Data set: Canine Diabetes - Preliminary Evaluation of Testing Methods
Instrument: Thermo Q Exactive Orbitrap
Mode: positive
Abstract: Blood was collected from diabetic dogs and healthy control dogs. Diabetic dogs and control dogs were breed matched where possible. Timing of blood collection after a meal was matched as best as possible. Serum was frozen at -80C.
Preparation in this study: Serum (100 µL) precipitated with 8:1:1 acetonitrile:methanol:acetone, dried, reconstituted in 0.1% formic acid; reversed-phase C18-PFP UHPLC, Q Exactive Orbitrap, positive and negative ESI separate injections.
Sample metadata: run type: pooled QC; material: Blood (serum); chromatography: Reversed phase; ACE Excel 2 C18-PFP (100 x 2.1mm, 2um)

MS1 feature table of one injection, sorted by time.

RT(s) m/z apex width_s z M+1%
379 255.0713 1.7e5 2 - -
380 133.0316 1.1e5 2 - -
383 172.9561 1.8e5 99 - -
386 90.5026 1.1e5 8 - -
386 90.5497 1.2e5 3 - -
387 91.5237 1.7e5 29 - -
387 99.0138 2.9e5 22 - -
388 123.0803 3.4e5 8 - -
388 185.6263 2.6e5 5 2 22
388 162.9976 4.4e5 66 - -
388 212.1309 3.1e5 2 1 10
388 123.5270 3.2e5 2 - -
388 184.0999 1.4e5 2 - -
388 90.5483 1.2e5 31 - -
388 132.5322 9.3e4 2 - -
388 208.0997 6.5e5 2 1 9
388 90.9766 1.3e5 377 - -
388 205.0295 1.0e5 2 - -
389 230.0815 1.8e5 3 1 15
390 82.5371 7.0e5 111 - -
391 90.5036 1.2e5 6 - -
392 88.0757 1.8e5 42 - -
392 140.1067 2.0e5 9 1 9
393 77.9985 1.8e5 14 - -
393 190.9926 1.1e5 58 - -
393 90.5498 9.8e4 3 - -
394 97.5144 3.6e5 94 - -
395 176.9716 1.8e5 84 - -
397 210.1119 2.0e5 14 1 15
397 83.5169 1.1e5 12 - -
397 82.0222 3.0e5 24 - -
397 119.0491 3.3e5 2 - -
397 99.0804 1.7e5 3 - -
397 128.0542 1.4e5 2 - -
398 90.5499 1.0e5 3 - -
398 134.0445 4.2e5 2 - -
398 77.9985 1.8e5 6 - -
398 108.9777 1.1e5 2 - -
399 195.1220 7.7e5 2 1 8
399 240.1798 1.9e5 2 1 11
399 212.1487 1.1e5 2 - -
399 220.0996 3.9e5 2 1 10
399 242.0814 1.4e5 2 1 13
400 166.1224 1.0e5 11 - -
400 82.0221 3.0e5 3 - -
400 77.9985 1.6e5 1 - -
400 90.5498 9.4e4 2 - -
401 83.5169 1.2e5 3 - -
401 99.0138 3.1e5 9 - -
401 143.0394 4.3e5 124 - -
402 230.0816 3.1e5 2 1 10
402 82.0221 3.1e5 2 - -
402 208.0997 1.7e5 2 1 12
402 266.1050 3.0e5 2 1 11
402 77.9985 1.6e5 2 - -
402 83.5169 1.3e5 6 - -
402 90.5064 1.1e5 6 - -
403 186.1848 4.2e5 2 1 11
403 100.0756 9.0e4 67 - -
404 82.0221 3.3e5 5 - -
404 234.1231 1.5e5 6 - -
404 102.0076 1.1e5 4 - -
404 90.5039 1.1e5 3 - -
406 77.9985 1.5e5 4 - -
406 247.1659 1.5e5 9 - -
407 102.0605 1.3e5 6 - -
408 90.5068 1.2e5 4 - -
408 102.0084 9.5e4 2 - -
409 152.1278 1.2e5 2 - -
409 83.5358 1.2e5 24 - -
409 180.1590 1.5e5 2 - -
410 91.5237 1.7e5 3 - -
410 90.0552 1.4e5 14 - -
410 102.0060 1.4e5 6 - -
410 88.0757 1.8e5 9 - -
411 165.1121 1.9e5 2 1 9
411 187.0937 1.4e5 2 - -
411 77.9985 1.8e5 6 - -
412 82.0221 3.9e5 6 - -
412 122.0962 1.9e5 6 1 11
413 92.5222 6.6e5 246 - -
413 115.5113 5.2e5 3 - -
413 100.0289 3.6e5 199 - -
413 170.0154 1.2e5 2 - -
413 216.9849 5.9e5 2 1 7
413 249.9585 5.3e5 3 - -
413 276.0205 3.9e5 3 - -
413 85.0105 1.5e5 3 - -
413 77.0055 1.3e5 2 - -
413 73.0284 4.3e5 3 1 7
413 99.0138 3.4e5 35 - -
413 77.9985 1.8e5 8 1 8
413 316.9982 1.7e5 2 - -
413 221.9637 1.5e5 3 - -
413 137.0224 1.3e5 3 - -
413 253.0047 9.4e4 3 - -
413 106.0361 7.0e5 2 - -
413 189.0187 4.5e5 3 1 7
413 82.0221 4.5e5 4 - -
413 136.5264 2.6e5 3 - -
413 167.0365 2.0e5 3 - -
413 91.5237 1.6e5 9 - -
413 125.0186 1.5e5 2 - -
413 125.5145 1.1e5 3 - -
413 180.4899 1.1e5 3 - -
414 226.0009 1.0e5 3 - -
414 73.5316 9.0e4 9 - -
415 83.5169 1.3e5 1 - -
415 90.5066 1.1e5 1 - -
416 83.5169 1.4e5 2 - -
416 183.0988 1.4e5 3 - -
417 102.0065 1.4e5 6 - -
417 143.1064 1.0e5 5 - -
417 83.5169 1.5e5 1 - -
417 130.0650 1.2e5 7 - -
419 190.9926 9.4e4 44 - -
419 83.5169 1.5e5 2 - -
419 90.5059 1.3e5 20 - -
420 91.5236 1.7e5 4 - -
421 83.5169 1.5e5 3 - -
421 90.5481 1.3e5 9 - -
421 178.1222 5.3e5 8 1 12
421 134.0445 3.5e5 2 - -
422 77.9985 1.6e5 3 - -
423 88.0757 1.7e5 6 - -
423 83.5169 1.4e5 1 - -
423 90.5036 1.2e5 10 - -
423 102.0638 9.4e4 1 - -
424 239.1482 3.9e5 3 1 11
424 256.1747 2.8e5 3 1 12
424 208.1327 1.9e5 4 1 16
424 261.1302 3.2e5 3 1 12
424 284.2061 9.9e4 3 - -
424 88.0232 2.9e5 4 - -
425 83.5169 1.4e5 2 - -
426 91.5237 1.8e5 6 - -
427 77.9985 1.8e5 5 - -
428 83.5169 1.8e5 2 - -
428 102.0069 1.7e5 12 - -
429 88.0232 2.5e5 13 - -
430 91.5237 1.5e5 3 - -
432 77.9985 1.8e5 5 - -
432 82.0221 4.2e5 13 - -
432 73.5316 9.1e4 3 - -
432 90.5497 1.0e5 2 - -
433 73.5316 9.8e4 1 - -
433 83.5358 1.0e5 31 - -
434 141.0907 1.0e5 43 - -
434 196.5997 1.5e5 2 2 15
434 148.9767 1.5e5 63 - -
434 134.0361 1.0e5 22 - -
435 73.5316 9.9e4 3 - -
436 77.9985 1.8e5 6 - -
436 319.0450 6.1e5 2 1 12
436 177.0139 1.9e5 2 2 13
436 279.0527 1.6e5 2 - -
436 209.0347 1.3e5 2 2 31
436 168.0088 1.1e5 2 - -
436 173.0298 4.6e5 194 - -
436 272.0071 1.5e5 2 - -
436 381.0153 1.2e5 2 - -
436 87.0263 9.0e4 2 - -
438 196.5997 9.6e4 2 2 16
438 102.0070 1.7e5 11 - -
438 90.5068 1.3e5 9 - -
438 88.0757 1.8e5 3 - -
438 79.0178 6.7e5 14 - -
438 218.9837 1.0e5 96 - -
439 82.0221 4.7e5 6 - -
439 83.5169 1.8e5 3 - -
439 300.2009 5.3e5 2 1 14
439 283.1745 2.3e5 2 1 11
439 305.1562 2.2e5 2 1 12
440 90.5066 1.3e5 5 - -
441 87.0263 1.1e5 2 - -
441 180.5331 1.0e5 2 2 26
441 376.0365 9.8e4 2 - -
441 177.0140 5.5e5 2 2 13
441 279.0527 2.7e5 2 1 12
441 209.0349 2.3e5 2 2 13
441 335.0096 1.8e5 2 1 12
441 189.5193 1.8e5 2 - -
441 196.5081 1.7e5 2 2 24
441 341.0272 9.5e4 2 - -
441 192.1379 5.9e5 3 1 15
441 168.0087 2.4e5 2 2 12
441 141.0712 9.8e4 3 - -
441 83.5169 1.4e5 2 - -
442 225.1092 1.8e5 21 - -
443 88.0232 2.1e5 4 - -
443 140.5208 1.1e5 2 - -
443 82.0222 4.4e5 4 - -
443 244.9720 3.9e5 2 1 8
443 131.5156 2.6e5 2 - -
443 77.9985 1.8e5 8 - -
443 137.0088 1.6e5 2 - -
443 152.0289 1.4e5 2 - -
444 83.5169 1.9e5 2 - -
444 91.5237 1.7e5 6 - -
445 82.0221 4.5e5 2 - -
